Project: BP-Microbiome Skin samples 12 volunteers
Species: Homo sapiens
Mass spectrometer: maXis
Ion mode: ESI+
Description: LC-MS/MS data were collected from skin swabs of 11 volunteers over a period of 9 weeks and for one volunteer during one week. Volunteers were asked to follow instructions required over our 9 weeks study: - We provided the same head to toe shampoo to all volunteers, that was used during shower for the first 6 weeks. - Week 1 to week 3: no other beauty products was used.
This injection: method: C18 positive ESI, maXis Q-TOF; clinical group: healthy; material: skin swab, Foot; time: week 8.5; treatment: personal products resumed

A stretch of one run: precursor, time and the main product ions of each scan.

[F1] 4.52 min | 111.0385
111.0422(44)|99.0116(100)|97.0296(48)|79.9531(41)|77.8816(4)

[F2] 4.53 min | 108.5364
98.8534(15)|96.0101(54)|87.0041(100)

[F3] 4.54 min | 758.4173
758.4172(100)|700.6341(49)|597.8026(47)|590.3214(46)|439.1467(56)|431.1514(38)|
425.2483(46)|407.6705(41)|407.0486(40)|395.2986(50)|391.0100(41)|389.1881(39)|
336.1348(45)|325.1137(38)|293.0882(39)|287.0918(38)|278.1819(38)|272.1603(44)|
261.1316(45)|233.1093(55)|231.0750(40)|225.1651(43)|209.0801(65)|209.0542(50)|
201.0440(52)|193.1267(39)|178.0609(47)|156.0723(39)

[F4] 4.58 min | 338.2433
338.2444(100)|336.2917(16)|336.2272(28)|320.1825(25)|317.1943(22)|305.1733(16)|
303.1589(27)|300.1895(34)|292.2274(33)|273.3358(25)|260.9441(31)|256.8816(27)|
225.2129(30)|206.1441(17)|193.0798(13)|156.0947(23)|156.0750(64)|153.1900(4)|
151.0397(29)|125.9662(46)|110.0709(85)|109.1016(36)|107.0493(37)

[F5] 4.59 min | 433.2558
417.2229(34)|413.1479(36)|399.2175(35)|398.2291(34)|387.1985(32)|382.1648(63)|
372.2307(32)|369.2184(46)|362.2837(38)|353.2444(40)|335.9782(43)|330.8238(50)|
295.2227(39)|273.1025(48)|260.1098(40)|249.1440(41)|242.0719(49)|225.1503(31)|
210.1509(47)|191.1043(100)|185.1277(38)|184.1013(32)|181.0873(42)|171.0772(32)|
153.0842(47)|125.0997(45)|121.0419(42)|99.0789(38)

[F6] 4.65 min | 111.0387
107.5172(33)|99.5307(52)|99.0117(34)|98.5119(100)|96.0258(11)|90.5238(32)|
89.5053(35)|88.0256(29)

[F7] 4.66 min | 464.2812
462.2780(39)|448.1962(37)|429.2472(51)|427.3176(36)|357.2390(41)|349.2470(61)|
293.0989(43)|272.1509(43)|259.8825(39)|259.1522(43)|245.1429(86)|242.1403(50)|
241.1483(52)|233.1552(41)|213.1039(49)|203.1300(100)|195.1046(48)|185.1144(35)|
171.1008(36)|161.1247(37)|149.0965(60)|147.1151(40)|143.1087(35)|140.0714(52)|
136.0399(44)|124.0725(48)|123.0361(56)|99.0790(35)

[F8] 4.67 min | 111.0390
109.0456(45)|105.0146(40)|101.0277(26)|100.0132(39)|99.0150(100)|97.0287(94)|
96.0102(39)|88.0219(75)|87.0036(44)|80.0706(22)

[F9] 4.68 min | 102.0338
99.5306(53)|97.0267(66)|90.5256(100)|88.0230(47)|79.0147(61)

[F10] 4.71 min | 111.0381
99.0116(72)|93.0702(69)|91.0256(100)|87.0082(91)

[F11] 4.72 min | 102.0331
97.0277(100)|88.0265(72)|79.0234(78)

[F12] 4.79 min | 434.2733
423.7090(82)|423.2509(64)|420.9840(60)|417.2113(89)|416.2292(61)|405.0864(59)|
400.2436(62)|399.2312(71)|376.9987(72)|371.1773(59)|369.1922(54)|358.2468(72)|
352.9909(60)|320.1866(65)|275.1964(53)|274.9689(61)|249.1287(100)|247.1496(87)|
229.1445(91)|227.1266(55)|194.1312(65)|175.1420(59)|174.1201(75)|169.0811(59)|
153.0894(52)|121.0662(66)|105.0310(69)|99.0434(55)

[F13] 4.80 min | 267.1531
250.1370(82)|230.0693(63)|215.1781(66)|211.0658(61)|193.1133(63)|174.1804(100)|
162.7996(49)|150.8250(87)|133.1065(47)

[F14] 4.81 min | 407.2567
405.2677(61)|405.2059(88)|396.1691(88)|395.0857(94)|393.2701(80)|368.1765(59)|
365.1389(71)|361.0364(74)|347.1399(56)|342.2384(91)|319.2266(59)|304.1569(56)|
297.0635(64)|288.1542(100)|264.1138(71)|261.1787(71)|257.0890(58)|232.1120(70)|
227.1984(71)|227.0905(59)|170.9941(61)|149.0989(59)|139.0491(86)|125.1021(94)|
121.0376(74)|114.0636(71)|95.0794(70)|87.0435(76)

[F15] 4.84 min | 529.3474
529.3458(100)|520.0250(39)|510.0051(35)|495.3282(28)|493.2421(31)|484.6746(27)|
477.8189(30)|455.3451(28)|419.8176(30)|360.2659(28)|345.9442(34)|322.2490(31)|
321.1615(27)|310.9199(31)|305.1629(38)|261.1078(49)|258.1066(29)|255.1163(37)|
245.1281(27)|226.9376(44)|214.1671(33)|209.0744(26)|205.1093(46)|177.0861(37)|
143.1053(34)|142.0735(39)|133.0994(34)|99.0393(25)

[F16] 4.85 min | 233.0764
229.0238(25)|217.1038(100)|215.0203(31)|211.1087(46)|173.1009(39)|173.0800(43)|
157.0873(27)|133.0971(28)|128.9489(27)|128.1127(38)|105.0513(47)

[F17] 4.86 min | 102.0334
97.0265(85)|88.0237(100)|84.9566(45)|79.0147(36)

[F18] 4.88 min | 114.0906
114.0923(100)|102.7353(17)

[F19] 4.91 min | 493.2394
493.2364(100)|490.3810(22)|477.2977(22)|475.3020(20)|471.2280(26)|465.2872(17)|
457.2986(20)|456.3298(18)|440.2892(27)|437.2285(25)|390.8727(23)|362.2346(20)|
345.0132(18)|337.1453(17)|322.1492(20)|319.1838(19)|279.1909(17)|253.1831(21)|
253.0755(20)|250.1806(27)|238.0953(17)|234.0421(19)|219.9279(17)|207.0958(17)|
189.1253(19)|172.1006(19)|139.0754(21)|113.0593(22)

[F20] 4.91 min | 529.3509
529.3452(100)|527.4043(30)|526.2910(36)|519.5130(32)|511.3125(37)|495.7133(31)|
495.3213(37)|495.2266(33)|469.2278(30)|441.3034(27)|429.2673(27)|428.1312(25)|
424.4904(50)|379.2286(26)|368.1992(27)|365.1880(32)|356.2098(27)|337.0979(30)|
333.2400(25)|305.1664(29)|301.1478(30)|299.2362(25)|289.1808(26)|193.0854(37)|
178.0531(30)|125.0931(26)|125.0575(29)|107.1070(47)

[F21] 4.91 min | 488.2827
456.2407(24)|454.2471(27)|453.2454(58)|442.0095(29)|421.0446(33)|414.2154(31)|
403.7586(45)|373.1135(31)|368.3213(24)|362.8894(41)|357.2311(31)|335.2390(27)|
331.0227(24)|309.1662(34)|283.1500(26)|251.1816(37)|250.7973(34)|250.0612(30)|
245.1438(48)|227.1295(100)|225.1086(30)|223.1651(25)|196.0998(27)|190.1354(30)|
173.1349(26)|164.1185(29)|125.0953(24)|105.0676(28)

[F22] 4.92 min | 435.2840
435.2848(100)|433.2515(18)|429.2016(9)|419.2784(8)|418.2796(9)|417.2674(21)|
401.1824(7)|399.3012(8)|398.2690(9)|397.7891(7)|379.0120(7)|361.0590(10)|
324.2365(10)|302.1527(9)|250.2531(7)|239.0934(10)|189.1144(11)|153.0892(6)|
149.1037(10)|140.0525(20)|139.0495(51)|137.0968(9)|127.1103(9)|120.0903(7)|
109.0995(7)|107.0885(12)|91.0522(6)|80.9482(11)

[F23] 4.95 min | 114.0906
114.0905(100)|98.9978(16)

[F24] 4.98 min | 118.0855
118.0840(100)|102.0511(14)|100.0269(26)

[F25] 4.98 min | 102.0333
100.0368(52)|97.0270(78)|90.0211(38)|88.0590(15)|88.0222(100)|80.0206(59)|
79.0169(95)

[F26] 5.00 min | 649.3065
649.3025(100)|647.3103(13)|463.2263(15)|433.2197(18)|364.2118(13)|343.0695(12)|
338.2629(33)|337.1002(12)|335.2263(24)|329.3534(14)|317.2945(14)|316.2953(18)|
297.1897(14)|280.2621(22)|269.1415(12)|251.1214(12)|235.0983(13)|218.1095(12)|
217.1063(15)|204.8302(27)|173.0777(13)|156.0722(23)|155.0696(33)|153.0939(17)|
137.0617(13)|121.0418(18)|86.0908(13)|83.0506(14)

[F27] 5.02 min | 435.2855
435.2856(100)|417.2553(13)|416.2366(14)|403.1099(15)|400.2389(13)|399.2651(12)|
379.2595(13)|377.2296(12)|371.0848(12)|342.0506(13)|315.1899(17)|288.9272(15)|
276.0276(16)|267.1657(12)|251.1248(15)|245.1499(14)|236.1666(13)|201.1540(16)|
200.0221(15)|189.1662(17)|183.0992(17)|169.0834(20)|141.1259(27)|140.0618(14)|
139.0777(19)|125.1019(17)|121.0397(18)|118.0899(12)

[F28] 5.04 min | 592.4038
569.4882(30)|557.2914(30)|553.3145(24)|539.3557(33)|527.7010(30)|453.2477(27)|
439.2669(40)|419.2720(23)|411.2953(28)|400.2316(26)|399.2368(100)|398.2767(28)|
375.1766(29)|337.1198(29)|299.1468(28)|293.2177(30)|277.2114(25)|257.2259(32)|
245.1357(43)|230.1473(27)|227.1246(41)|225.1103(35)|223.1353(25)|217.1507(25)|
187.1320(25)|172.1215(25)|127.0753(24)|95.0852(26)

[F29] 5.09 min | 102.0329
100.0350(64)|97.0276(100)|89.0206(51)|88.0199(52)|84.9565(45)|79.0191(62)

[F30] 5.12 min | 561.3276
543.3218(62)|531.8281(38)|529.2730(39)|525.3060(38)|509.3497(33)|484.8276(46)|
477.2498(35)|462.9614(34)|419.3085(55)|415.2273(38)|401.2076(40)|373.2785(34)|
373.2122(100)|351.2216(38)|305.1698(38)|304.1253(37)|296.9536(35)|288.9305(40)|
277.0756(37)|263.1596(44)|257.1588(46)|228.1329(35)|214.1117(50)|203.1552(40)|
157.0873(43)|140.0712(35)|135.1115(33)|125.0922(33)

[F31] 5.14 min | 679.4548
677.4089(26)|677.2072(20)|676.3833(25)|641.3417(24)|636.3372(33)|537.3489(28)|
509.2065(24)|508.2739(18)|449.1602(28)|373.1559(29)|351.2245(100)|343.2026(26)|
338.0440(18)|333.1059(19)|325.1642(19)|319.1981(18)|307.1910(19)|304.1082(21)|
296.1595(22)|289.0288(24)|284.0015(31)|253.0946(21)|227.1205(21)|223.1622(25)|
201.1598(23)|164.0778(26)|163.1166(32)|153.0843(21)

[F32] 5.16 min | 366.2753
366.2721(100)|356.9005(27)|351.2036(28)|344.0795(34)|341.2386(25)|335.1224(58)|
303.1762(33)|300.1929(34)|288.1843(28)|232.9880(24)|229.0659(32)|222.1031(25)|
157.0799(21)|156.0766(55)|151.0970(39)|149.0988(11)|110.0714(29)|95.0619(33)

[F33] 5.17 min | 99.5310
99.5312(60)|90.5235(50)|88.0199(100)|80.9946(61)|79.0156(57)

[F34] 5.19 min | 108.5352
98.5105(100)|87.0082(50)

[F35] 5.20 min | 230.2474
230.2440(100)|228.2692(35)|213.9198(32)|212.2351(78)|200.8496(43)|199.1627(46)|
193.1709(15)|109.0995(45)|93.0683(55)

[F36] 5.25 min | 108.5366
105.0106(23)|98.5111(100)

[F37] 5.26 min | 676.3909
659.3732(43)|641.3605(49)|639.3199(44)|519.2552(46)|517.3137(64)|473.2676(48)|
437.2414(49)|435.2276(47)|429.2183(41)|425.1013(45)|373.2176(41)|362.9201(57)|
337.2406(44)|335.1883(44)|324.2008(51)|305.1980(46)|292.9832(58)|284.1558(57)|
283.1112(52)|245.1378(87)|227.1266(100)|223.1297(60)|211.1263(46)|201.1317(46)|
187.1540(54)|171.0982(45)|153.0647(50)|97.0396(55)

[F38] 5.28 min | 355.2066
353.2760(34)|353.1999(19)|353.0766(16)|343.2138(21)|339.8742(41)|339.2639(24)|
334.1845(9)|331.2147(12)|329.7077(9)|328.8492(32)|311.0850(28)|288.9106(22)|
288.0024(34)|286.8262(33)|235.8768(16)|223.1682(26)|210.0704(9)|199.1377(26)|
188.8931(31)|187.1050(28)|176.1115(31)|175.1235(45)|175.0972(34)|161.0187(39)|
157.1074(21)|123.1177(32)|112.0745(100)|99.0829(21)

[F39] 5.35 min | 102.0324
99.7688(12)|99.5286(35)|97.5316(45)|97.0293(100)|90.5275(32)|84.9603(31)|
79.2632(11)

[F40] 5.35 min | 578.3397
578.3458(37)|576.3356(38)|575.3261(60)|562.3708(53)|543.3373(53)|526.3230(44)|
521.2999(39)|451.2693(40)|447.3083(41)|439.2720(42)|435.1195(36)|389.9143(47)|
386.2331(59)|384.1613(36)|378.8069(35)|355.2088(39)|313.1886(43)|311.1865(49)|
299.2019(38)|251.0997(42)|245.1532(37)|242.1030(38)|213.1124(100)|163.1064(37)|
156.1097(54)|127.0753(46)|125.0976(53)|112.0449(43)

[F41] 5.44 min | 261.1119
261.1146(100)|244.9105(22)|243.8725(27)|243.7887(20)|243.1837(27)|242.8088(19)|
158.0732(41)

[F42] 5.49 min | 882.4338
882.4394(86)|879.5279(22)|875.0294(27)|866.4097(32)|865.4025(100)|794.4576(21)|
783.3683(22)|759.3459(21)|753.3647(20)|694.4023(22)|562.3566(32)|543.2403(23)|
427.2309(21)|399.3090(26)|389.1928(27)|372.1733(27)|371.1807(20)|350.1463(26)|
345.1503(28)|339.6907(23)|251.0650(23)|222.0854(21)|217.1088(25)|203.0674(26)|
173.0833(45)|155.0673(53)|154.0845(21)|149.1376(27)

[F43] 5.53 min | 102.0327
88.0927(52)|88.0263(93)|84.9639(92)|79.0182(100)

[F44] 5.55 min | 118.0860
118.0850(100)|86.8840(6)

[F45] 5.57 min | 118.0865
118.0859(100)|83.6152(48)

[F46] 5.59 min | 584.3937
584.4004(31)|569.3126(20)|566.2783(32)|551.2717(18)|533.3239(18)|525.2880(22)|
513.3193(20)|469.2622(29)|466.2353(26)|465.3257(19)|409.2537(18)|335.2207(39)|
291.1889(23)|289.1402(19)|285.1983(22)|284.1861(100)|283.6866(21)|279.0780(22)|
273.2143(31)|268.1643(22)|267.1560(19)|221.1531(22)|217.1595(19)|189.1088(17)|
172.9414(23)|163.1115(26)|151.1081(26)|143.1014(22)

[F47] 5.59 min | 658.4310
625.4266(27)|620.3411(22)|620.2222(21)|619.2310(43)|583.1804(28)|461.1796(21)|
451.2564(26)|437.2701(25)|414.2315(23)|391.0927(23)|363.0030(23)|345.3212(61)|
344.3152(100)|343.1435(22)|339.1208(32)|331.2253(21)|327.3041(21)|326.3018(34)|
325.2035(25)|310.3033(23)|309.3025(34)|308.2965(55)|294.2466(25)|278.2782(23)|
267.0163(33)|190.0669(21)|149.0575(23)|143.1157(24)

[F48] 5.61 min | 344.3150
344.3194(98)|337.1235(33)|328.2545(31)|327.3079(31)|327.2431(38)|326.3088(38)|
326.2047(42)|308.2971(35)|307.2538(35)|306.2901(41)|289.8506(45)|289.1369(38)|
285.0343(39)|278.2870(66)|276.2690(32)|271.2300(41)|267.1139(37)|216.0127(35)|
194.9712(42)|191.1813(38)|188.9723(29)|169.1270(57)|149.0260(40)|125.0925(42)|
123.0791(47)|113.0572(32)|105.0342(100)|95.0833(47)

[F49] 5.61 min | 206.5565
204.0565(82)|197.0391(12)|197.0157(38)|195.0455(55)|192.8148(16)|187.0859(27)|
182.9648(21)|179.0031(50)|170.1217(30)|160.9931(36)|105.0324(100)

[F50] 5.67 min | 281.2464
281.2440(68)|265.2454(47)|264.2588(60)|264.2362(67)|252.2680(60)|245.2338(42)|
237.1390(31)|236.2368(44)|220.9283(52)|198.2267(38)|184.2010(26)|175.1469(59)|
167.1450(36)|163.1571(98)|153.0890(49)|145.0843(91)|135.1183(65)|114.0252(67)|
109.0994(65)|97.1001(73)|97.0668(57)|83.0869(100)

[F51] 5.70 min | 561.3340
561.3411(100)|559.3578(38)|559.3102(70)|556.7789(41)|545.2992(40)|524.3906(39)|
521.0771(34)|499.3580(63)|469.3265(36)|447.3079(38)|435.0942(35)|431.9526(34)|
423.1273(36)|391.0296(34)|373.1286(49)|343.1212(40)|293.1744(46)|261.1238(40)|
251.2192(35)|247.1236(40)|245.9598(39)|230.1472(58)|222.1830(55)|209.1491(38)|
193.1488(44)|143.1085(40)|135.0814(49)|105.0736(45)
